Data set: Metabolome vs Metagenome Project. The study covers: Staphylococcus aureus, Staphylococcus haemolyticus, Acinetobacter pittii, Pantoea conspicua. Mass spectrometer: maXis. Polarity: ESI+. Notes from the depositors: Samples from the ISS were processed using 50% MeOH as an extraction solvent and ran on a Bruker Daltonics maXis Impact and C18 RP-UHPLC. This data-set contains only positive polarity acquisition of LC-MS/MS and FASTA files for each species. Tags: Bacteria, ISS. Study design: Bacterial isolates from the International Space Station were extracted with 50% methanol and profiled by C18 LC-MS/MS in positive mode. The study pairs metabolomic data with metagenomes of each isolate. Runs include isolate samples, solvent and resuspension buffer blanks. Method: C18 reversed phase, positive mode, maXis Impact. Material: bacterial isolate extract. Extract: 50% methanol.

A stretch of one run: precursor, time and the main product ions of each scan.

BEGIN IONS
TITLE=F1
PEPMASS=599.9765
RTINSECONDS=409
89.0584 10
121.0626 15
133.0865 12
196.0891 13
233.0699 17
287.1450 14
407.2075 12
451.2300 17
551.3276 34
551.8344 15
565.9958 67
566.3308 73
566.6636 33
567.0034 12
583.3142 9
597.9688 24
598.3007 19
599.9772 100
END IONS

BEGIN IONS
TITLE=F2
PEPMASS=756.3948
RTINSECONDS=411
136.0629 3
166.0878 4
177.1134 6
247.2182 3
407.2032 5
495.2610 3
639.3740 4
705.4221 30
705.9260 23
706.4239 12
706.9276 8
713.0999 4
713.4109 4
714.3962 3
753.3806 6
753.8835 8
754.3904 7
756.3922 100
END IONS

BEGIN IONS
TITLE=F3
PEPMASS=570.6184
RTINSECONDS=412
133.0849 85
189.0423 38
199.0928 59
247.2028 57
277.0989 51
320.2500 40
407.1965 40
451.2267 72
495.2495 41
513.2368 42
521.9587 41
529.3075 41
536.6375 72
536.9744 100
537.3107 50
551.2991 39
568.3859 51
570.6207 74
END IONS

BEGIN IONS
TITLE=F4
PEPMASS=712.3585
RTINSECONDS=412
133.0857 18
144.0738 10
166.0875 5
188.0983 9
247.2022 8
291.2290 8
455.2138 7
495.2430 6
661.3867 29
661.8902 33
662.3925 11
683.3849 9
683.7189 7
688.7136 6
709.3462 10
710.3528 7
710.7504 7
712.3530 100
END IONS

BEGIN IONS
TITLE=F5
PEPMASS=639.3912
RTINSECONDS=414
89.0614 4
102.0694 3
121.0686 3
133.0899 9
147.0833 3
166.0932 3
177.1158 5
247.2117 4
407.2136 3
451.2438 5
495.2675 5
595.3615 3
595.6968 3
600.6842 3
610.0336 4
637.3877 5
637.7156 5
639.3882 100
END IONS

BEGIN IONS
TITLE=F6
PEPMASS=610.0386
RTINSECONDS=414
102.0698 3
121.0661 4
124.0825 3
133.0891 7
144.0803 5
165.0972 3
166.0943 3
177.1172 4
188.1099 3
247.2122 3
291.2382 3
407.2126 4
451.2401 6
495.2673 4
566.0131 3
608.0279 7
608.3669 8
610.0375 100
END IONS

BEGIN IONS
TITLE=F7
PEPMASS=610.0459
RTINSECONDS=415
89.0625 3
121.0689 3
133.0908 5
144.0814 2
177.1201 4
188.1104 2
233.0776 2
247.2150 4
291.2410 2
363.1923 2
407.2181 5
408.2220 3
451.2458 6
495.2716 4
539.3028 2
608.0392 9
608.3730 8
610.0441 100
END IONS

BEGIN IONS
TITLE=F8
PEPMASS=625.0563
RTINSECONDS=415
89.0640 3
102.0698 3
133.0907 7
144.0829 4
166.0954 4
177.1191 5
247.2136 4
407.2156 4
451.2466 4
495.2754 3
540.0284 5
580.6949 5
581.0233 5
622.0503 32
622.7170 5
623.0530 24
623.3825 5
625.0539 100
END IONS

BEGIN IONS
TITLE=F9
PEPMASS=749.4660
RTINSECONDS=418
89.0608 1
102.0691 1
121.0668 1
124.0814 1
133.0883 3
144.0799 2
166.0923 1
177.1160 3
247.2107 3
291.2365 2
407.2133 1
451.2379 1
495.2668 1
683.4210 1
746.4522 1
746.9642 1
747.4757 1
749.4641 100
END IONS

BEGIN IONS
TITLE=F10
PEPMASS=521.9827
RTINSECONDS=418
102.0691 6
121.0662 5
133.0898 7
144.0777 5
165.0951 6
188.1096 6
195.0071 5
207.0593 7
215.0924 5
251.0842 6
277.1004 9
363.1813 6
407.2128 20
451.2400 14
495.2668 9
519.9749 32
520.3066 34
521.9807 100
END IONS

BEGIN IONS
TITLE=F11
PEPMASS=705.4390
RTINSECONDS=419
89.0611 1
102.0688 1
121.0670 1
133.0895 2
144.0794 1
147.0823 1
165.0943 1
166.0941 1
177.1155 2
247.2104 2
248.2150 1
291.2376 1
407.2124 1
451.2423 1
495.2657 1
639.3925 1
702.4284 1
705.4366 100
END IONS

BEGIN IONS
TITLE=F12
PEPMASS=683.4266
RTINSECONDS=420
89.0613 1
121.0672 1
124.0834 1
131.0736 1
133.0888 3
146.0965 1
163.1157 1
177.1187 1
188.1058 1
210.1251 1
247.2122 2
291.2371 2
407.2147 1
451.2421 1
617.3903 1
680.9148 1
681.4230 1
683.4248 100
END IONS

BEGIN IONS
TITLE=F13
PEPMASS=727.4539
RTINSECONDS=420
89.0620 1
121.0665 1
133.0892 2
144.0817 1
155.1010 1
166.0944 1
177.1175 3
247.2112 3
291.2389 1
407.2172 1
447.2993 1
451.2407 2
661.4085 2
661.9102 2
662.4160 1
670.4001 1
724.4443 1
727.4519 100
END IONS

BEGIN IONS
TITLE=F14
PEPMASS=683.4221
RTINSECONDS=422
87.0485 1
89.0594 2
102.0691 1
133.0884 2
149.0963 1
199.1010 1
210.1206 1
243.1323 1
291.2361 2
375.2035 1
407.2126 1
451.2331 1
495.2623 1
617.3807 2
618.3766 1
680.9149 2
681.4172 1
683.4206 100
END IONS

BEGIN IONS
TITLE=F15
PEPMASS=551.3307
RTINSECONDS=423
89.0604 3
121.0673 2
133.0896 2
215.0883 3
243.1203 2
246.1097 2
247.2080 3
251.0845 3
273.1387 3
287.1524 2
301.1421 13
407.2023 4
451.2327 2
508.2755 2
548.3189 4
548.8380 2
549.3315 2
551.3323 100
END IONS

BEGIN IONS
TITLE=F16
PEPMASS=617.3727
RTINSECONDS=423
121.0684 3
133.0847 7
147.0831 2
221.1390 2
243.1235 3
247.2052 3
257.1332 3
289.9465 3
337.1051 6
339.2890 5
451.2300 2
477.9874 3
540.0040 3
551.3217 3
614.6898 5
614.8615 2
615.3710 8
617.3711 100
END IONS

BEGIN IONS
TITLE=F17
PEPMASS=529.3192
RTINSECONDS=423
119.0839 6
133.0871 4
147.0831 3
155.0685 3
188.1029 4
199.0966 4
211.1155 3
247.2038 6
262.1269 3
263.0491 5
277.0922 4
301.1411 22
302.1461 6
451.2339 3
486.2660 4
526.3098 3
526.8176 5
529.3182 100
END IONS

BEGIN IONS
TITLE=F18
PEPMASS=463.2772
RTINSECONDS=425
111.0414 70
121.0691 62
133.0814 72
163.1123 60
171.0623 67
181.1225 59
188.0608 62
189.0462 56
243.1185 60
245.1018 76
247.2091 60
331.1758 95
338.1669 58
375.1977 100
391.1979 77
419.2284 67
460.7797 57
461.2682 61
END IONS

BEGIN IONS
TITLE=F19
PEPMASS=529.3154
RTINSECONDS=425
89.0582 4
121.0668 6
136.0620 5
144.1342 3
199.1094 3
233.1877 4
247.2030 5
248.2083 4
251.0903 3
277.0954 3
281.0652 5
301.1406 8
302.1417 5
347.1641 6
405.2103 4
407.2043 4
526.9706 6
529.3140 100
END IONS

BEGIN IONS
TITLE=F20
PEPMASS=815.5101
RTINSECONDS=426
89.0600 1
135.0874 1
162.0198 1
210.1331 1
247.2125 1
291.2806 1
481.7050 1
489.0583 1
492.2508 1
503.1471 1
617.9147 1
715.1685 1
755.8746 1
778.9515 1
779.4678 1
813.0166 1
813.9203 1
815.5097 100
END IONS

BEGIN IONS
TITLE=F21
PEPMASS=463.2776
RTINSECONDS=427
100.0368 39
120.0809 33
127.0320 44
133.1008 32
133.1627 32
138.9384 32
152.0588 34
156.0719 54
183.0959 35
184.1015 48
199.0947 100
287.1427 47
337.1541 76
345.2423 35
357.2307 36
375.2059 38
391.2040 39
461.3315 32
END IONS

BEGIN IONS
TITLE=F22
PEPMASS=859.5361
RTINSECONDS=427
90.0646 3
134.0888 2
163.1147 2
187.1104 2
251.1259 2
310.1907 2
385.2029 3
521.2323 2
590.1896 3
612.2007 2
670.5863 2
727.4562 3
729.0897 2
822.4869 4
831.4525 2
856.2369 2
858.0037 4
859.5365 100
END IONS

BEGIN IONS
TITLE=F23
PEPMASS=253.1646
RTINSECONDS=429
81.0722 4
84.0889 4
91.0489 4
95.0430 4
97.0218 4
97.0577 7
99.9891 5
109.0631 4
111.0803 4
112.0466 7
137.0154 4
140.0387 21
141.0438 12
151.0698 4
212.1309 4
220.1241 5
223.0202 4
253.1649 100
END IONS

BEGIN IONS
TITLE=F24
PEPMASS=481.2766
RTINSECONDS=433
106.0703 1
111.0452 1
129.0521 2
189.0905 1
190.1659 1
196.1194 1
223.0954 1
241.1019 1
249.8208 1
281.1762 2
313.2355 1
345.2397 3
346.2431 2
357.1693 1
369.1498 13
371.0215 1
399.1827 1
481.2756 100
END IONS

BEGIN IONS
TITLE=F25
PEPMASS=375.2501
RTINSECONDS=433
145.0140 6
150.9774 7
163.0794 7
177.0365 7
183.0701 7
199.0366 7
212.1438 7
223.0278 7
229.0410 6
240.1661 7
251.0824 6
252.0819 10
255.1242 7
289.1595 6
303.1764 9
372.2785 7
373.2112 13
375.2499 100
END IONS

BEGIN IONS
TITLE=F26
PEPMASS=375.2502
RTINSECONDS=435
91.0561 13
96.9768 10
98.9740 12
137.8488 10
149.0685 10
172.1196 11
203.0815 11
205.0723 9
217.1064 10
227.1017 11
240.9339 10
289.1665 13
301.1584 10
307.1910 10
312.3025 9
329.8873 10
373.2176 13
375.2496 100
END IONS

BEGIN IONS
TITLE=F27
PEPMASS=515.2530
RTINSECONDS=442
85.0999 1
98.9861 1
136.0763 1
210.1194 1
223.0501 2
242.2516 2
273.1764 2
275.1942 1
291.1914 2
307.1570 1
318.1549 1
331.2229 13
332.2266 2
333.2183 1
335.0459 1
341.3030 3
342.3097 1
515.2532 100
END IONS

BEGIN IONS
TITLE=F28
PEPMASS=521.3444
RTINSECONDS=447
95.0853 7
112.0489 6
127.0333 7
137.1343 8
167.0614 7
175.1532 7
190.1023 8
225.1200 6
240.8724 6
269.0181 29
270.0151 11
271.0169 28
293.2095 6
301.1449 7
343.2191 8
355.4212 8
519.8276 7
521.3427 100
END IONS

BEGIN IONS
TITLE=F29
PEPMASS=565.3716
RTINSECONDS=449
109.1057 9
129.1021 11
132.0871 8
134.0984 7
173.0915 7
243.1208 7
265.1373 7
271.1527 12
272.1563 7
285.1294 7
294.9084 7
311.2584 8
322.2692 14
331.1733 8
372.2541 13
492.3980 7
563.3662 10
565.3723 100
END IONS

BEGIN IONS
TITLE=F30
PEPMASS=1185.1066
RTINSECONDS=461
84.0807 22
120.0790 33
129.1007 51
130.1070 22
198.1208 20
228.1329 31
242.1866 31
274.0949 24
331.1061 27
347.1385 42
357.1213 58
375.1348 77
376.1299 26
431.2582 53
470.2099 35
488.2163 45
489.2130 34
1185.1056 100
END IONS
